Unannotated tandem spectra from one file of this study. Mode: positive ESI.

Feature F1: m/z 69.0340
69.0343:100

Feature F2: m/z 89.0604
83.0497:100

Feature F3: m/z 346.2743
84.0816:9
115.0550:5
117.0706:2
153.0705:5
178.0784:5
190.0782:3
191.0861:20
202.0783:3
203.0857:11
205.1018:16
215.0861:100
216.0935:56
229.1016:6
231.1176:34
276.1756:88
294.1860:29

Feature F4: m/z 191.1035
70.0659:3
85.0859:13
115.0550:88
153.0704:100
178.0786:55
179.0855:46
189.0711:30

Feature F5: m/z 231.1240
84.0816:9
115.0550:4
153.0704:5
178.0786:5
190.0782:3
191.0861:20
202.0784:3
203.0858:11
205.1018:16
215.0861:100
216.0935:57
229.1017:6

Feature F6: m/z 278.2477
84.0816:9
115.0550:4
117.0705:2
153.0704:6
178.0786:5
190.0782:3
191.0861:20
202.0784:3
203.0858:11
205.1018:16
215.0861:100
216.0935:57
229.1017:6
231.1176:36
276.1754:96

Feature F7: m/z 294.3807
84.0816:9
115.0550:5
117.0705:2
153.0704:6
178.0786:8
190.0782:3
191.0861:19
202.0784:3
203.0858:11
205.1018:16
215.0861:45
216.0935:59
229.1017:6
231.1176:36
233.1318:2
276.1754:100

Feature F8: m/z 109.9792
61.0080:15
66.0197:3
68.9831:5
70.0131:12
79.0187:3
82.0148:12
84.9604:100
109.9794:3

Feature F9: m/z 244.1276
151.0338:6
168.0581:100
168.0935:3
170.0551:34
173.1330:6
175.0765:14
186.0678:24
188.1444:13
198.0969:8
241.1262:17
242.1306:21

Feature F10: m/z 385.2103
91.0550:83
92.0583:7
107.0494:5
111.0450:3
137.0606:4
165.0705:3
175.0758:6
178.0784:5
189.0930:3
195.0722:5
201.0914:3
205.0777:13
218.0867:4
227.0273:4
234.0794:10
239.0384:10
241.1319:3
245.0976:5
256.0534:3
280.0644:33
298.0742:100
300.0722:31
310.0747:60
312.0714:21
327.1013:57
329.0990:17
353.1855:3
385.2123:12

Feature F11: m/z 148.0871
98.9851:99
121.0662:100
148.0873:82

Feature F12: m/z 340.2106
81.0708:42
93.0705:69
100.1130:54
107.0858:100
109.1019:56
121.0645:47
123.0806:52
135.0814:83
137.0607:37
137.0957:41
145.1012:79
147.0817:48
149.0963:56
155.0833:40
157.1006:67
161.0965:67
163.0752:63
163.1127:48
163.1482:39
169.0985:48
171.1161:47
177.0903:46
185.0969:37
187.1105:39
189.0912:58
189.1276:48
197.0957:42
340.2102:43

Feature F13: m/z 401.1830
81.0706:73
174.0951:26
178.0330:100
178.0827:34
358.1655:9

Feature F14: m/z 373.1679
109.0121:7
111.0451:16
136.0762:4
137.0608:22
139.0753:10
150.0375:25
169.0994:12
173.0973:26
175.0757:23
178.0329:100
213.0902:15
223.1064:6
239.1278:13
241.1144:6
243.1218:7
263.1273:9
275.1293:5
279.1288:5
281.1336:5
285.1411:9
291.2058:7
301.1463:5
307.1434:4
319.1494:5
321.1534:5
327.1472:7
335.1552:5
359.1468:17

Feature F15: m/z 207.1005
142.9671:3
148.0827:7
163.0755:33
177.0903:100
188.1058:13
190.0796:14
191.0858:67
193.1007:32
196.0776:25
202.0793:12
203.0921:23
204.0937:19
205.1016:50
207.1041:29

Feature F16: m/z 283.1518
163.0740:4
177.0896:11
191.0865:5
193.1013:3
205.1004:3
207.1019:4
215.0865:6
216.0935:11
229.1044:3
231.1170:9
234.1494:100
276.1750:16

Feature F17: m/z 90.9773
90.9774:100

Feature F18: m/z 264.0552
105.0705:41
106.0738:3
132.0813:3
134.0970:3
146.0968:3
188.1437:100
216.1388:2

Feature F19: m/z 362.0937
105.0705:41
106.0738:3
132.0813:3
134.0970:3
146.0968:3
188.1437:100
216.1388:2
337.2278:65

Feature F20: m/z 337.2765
105.0705:41
106.0738:3
132.0814:3
134.0969:3
146.0970:3
188.1438:100
216.1391:2

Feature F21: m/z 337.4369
105.0705:41
106.0738:3
132.0814:3
134.0969:3
146.0970:3
188.1438:100
216.1391:2

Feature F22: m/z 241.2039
91.0549:2
105.0706:41
106.0739:3
117.0704:5
130.0867:4
132.0814:3
134.0971:4
146.0970:3
160.1125:5
188.1439:100
216.1393:2

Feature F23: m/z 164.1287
114.0894:17
130.0078:100
132.0055:20

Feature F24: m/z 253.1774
93.0701:64
95.0855:63
107.0858:81
109.0658:56
119.0859:100
121.0653:53
121.1022:56
123.0808:86
129.0694:53
133.1004:69
135.0821:71
141.0704:70
143.0856:80
145.1015:73
149.0955:59
151.0759:49
157.1009:78
159.0822:57
159.1170:60
161.0953:54
163.0758:47
169.0983:55
171.1155:47
173.0969:59
177.0904:66
185.0968:50
187.1120:47
197.0954:55

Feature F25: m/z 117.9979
61.0080:15
66.0197:3
70.0131:12
79.0187:3
84.9604:100
109.9794:3
110.0093:63

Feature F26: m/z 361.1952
147.0806:100
173.0963:42
223.1117:25
225.1272:10
265.1580:18
283.1631:5
307.1696:29
325.1801:37
343.1908:91

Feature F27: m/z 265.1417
86.0986:100

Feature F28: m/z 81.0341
81.0341:100

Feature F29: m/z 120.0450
80.0530:5
92.0584:8
102.0332:8
103.0541:16
106.0676:17
113.9634:14
116.0544:8
117.0588:100

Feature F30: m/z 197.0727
81.0340:100
92.0584:4
102.0332:4
104.0510:3
116.0544:4
117.0588:44
133.0654:28
161.0597:25
174.0791:87

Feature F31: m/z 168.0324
80.0513:4
92.0568:5
102.0327:6
103.0553:14
106.0676:15
113.9647:10
116.0514:10
117.0587:100
127.0742:4
134.0685:9
135.0442:5
137.0248:4
137.9873:3
150.0130:10
161.0599:47

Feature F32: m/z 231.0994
91.0548:2
105.0706:3
109.0112:39
109.0655:2
110.0147:4
117.0587:6
121.0654:15
128.0526:3
133.0653:2
135.0805:2
136.0216:2
148.0224:3
150.0376:100
151.0410:11
161.0599:2
174.0377:3
174.0795:9
191.0401:13
207.0591:17
209.0747:10

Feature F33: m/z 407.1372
91.0548:3
105.0706:4
109.0112:46
109.0655:3
110.0147:4
117.0587:7
118.0649:4
121.0654:18
128.0526:4
133.0653:3
135.0805:3
136.0216:3
148.0224:3
161.0599:2
174.0377:4
174.0795:12
193.0807:3
199.1111:3
207.0591:20
209.0747:13
234.1125:5
253.0573:2
276.1232:4
284.0751:3
286.0273:4
311.0931:9
341.1350:3
401.1535:100

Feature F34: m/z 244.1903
109.0112:7
121.0654:3
137.0600:3
150.0377:20
151.0407:2
178.0326:100
191.0401:3
207.0591:3

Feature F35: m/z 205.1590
109.0113:5
121.0654:2
137.0602:3
150.0378:18
178.0327:100
179.0357:11
191.0404:2

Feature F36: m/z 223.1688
109.0113:5
121.0654:2
137.0602:3
150.0378:18
178.0327:100
179.0357:11
191.0404:2

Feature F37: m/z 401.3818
109.0113:4
137.0603:3
150.0378:16
178.0327:100
179.0357:11
191.0405:2
310.0901:6
312.1049:2
370.1118:3

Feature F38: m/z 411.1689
109.0113:4
137.0603:3
150.0378:16
178.0327:100
179.0357:11
191.0405:2
310.0901:6
312.1049:2
370.1118:3
401.1537:10

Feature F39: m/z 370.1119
109.0112:3
137.0603:3
150.0377:14
178.0328:100
179.0357:11
191.0405:2
310.0903:5
312.1050:2
370.1115:3

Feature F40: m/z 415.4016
137.0603:3
150.0377:14
178.0328:100
179.0357:11
312.1050:2
370.1115:3

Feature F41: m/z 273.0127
93.0703:77
95.0497:39
95.0858:57
105.0703:100
107.0860:86
109.1020:54
121.1019:60
129.0686:43
131.0851:77
133.1013:73
137.0966:42
143.0860:81
145.1017:91
147.1168:50
151.0761:46
159.1169:66
161.0961:56
163.1118:44
165.0890:68
167.0857:48
173.0961:58
175.1112:56
183.1133:37
185.0955:46
189.0912:46
201.1274:36
211.1108:46
215.1050:39

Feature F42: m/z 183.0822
71.0736:3
86.0971:100
87.1004:5
105.0704:3
154.0656:9
162.0379:4
171.0267:3
171.1128:2
180.0812:9

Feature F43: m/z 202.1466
71.0736:3
86.0971:100
87.1004:5
105.0704:3
154.0656:9
162.0379:4
171.0267:3
171.1128:2
180.0812:9
185.1104:2
197.0300:2
198.0377:99
199.1243:3
200.1321:4
202.1469:26

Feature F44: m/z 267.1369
71.0736:3
86.0971:100
87.1004:5
105.0704:3
154.0656:9
162.0379:4
171.0267:3
180.0812:9
185.1104:2
197.0300:2
198.0377:99
199.1243:3
200.1321:4
201.1391:7
202.1469:26
206.0970:4
212.0531:8
225.0611:4
240.0848:16
245.1531:12

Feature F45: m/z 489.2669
71.0736:2
86.0971:100
87.1004:5
105.0704:3
154.0656:9
162.0379:3
167.0734:3
171.0267:3
180.0812:9
185.1104:2
197.0300:2
198.0377:99
199.1243:3
200.1321:4
201.1391:7
202.1469:26
206.0970:4
212.0531:8
225.0611:4
240.0848:16
245.1531:12
285.1432:30

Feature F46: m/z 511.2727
71.0736:2
86.0971:100
87.1004:5
105.0704:3
154.0656:9
162.0379:3
167.0734:2
171.0267:3
180.0812:9
185.1104:2
197.0300:2
198.0377:99
199.1243:3
200.1321:4
201.1391:7
202.1469:26
206.0970:4
212.0531:8
225.0611:4
240.0848:16
245.1531:12
285.1432:30

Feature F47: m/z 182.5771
71.0738:2
86.0971:100
87.1005:5
105.0704:3
154.0654:7
162.0380:4
167.0734:2
171.0267:2
171.1117:3
180.0813:8

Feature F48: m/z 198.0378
71.0738:2
86.0971:100
87.1005:5
105.0704:3
154.0654:7
162.0380:4
167.0734:3
171.0267:2
180.0813:8
185.1107:3
198.0377:91

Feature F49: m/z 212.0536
71.0738:2
86.0971:100
87.1005:5
154.0654:7
162.0380:4
167.0734:3
171.0267:2
180.0813:8
198.0377:91
199.1246:5
200.1322:7
201.1397:12
202.1469:35
212.0532:8

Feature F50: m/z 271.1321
71.0738:2
86.0971:100
87.1005:5
105.0704:3
127.0556:3
154.0654:8
157.0982:2
162.0380:3
171.0267:2
171.1117:3
180.0813:9
185.1107:3
198.0377:91
199.1246:5
200.1322:7
201.1397:12
202.1469:36
206.0970:4
212.0532:8
225.0615:3
240.0848:16
245.1529:17
267.1355:2

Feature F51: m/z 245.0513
71.0738:2
86.0971:100
87.1005:5
105.0704:3
154.0654:7
162.0380:4
167.0734:3
171.0267:2
180.0813:8
185.1107:3
198.0377:91
199.1246:5
200.1322:7
201.1397:12
202.1469:35
206.0970:5
212.0532:8
225.0615:3
240.0848:16
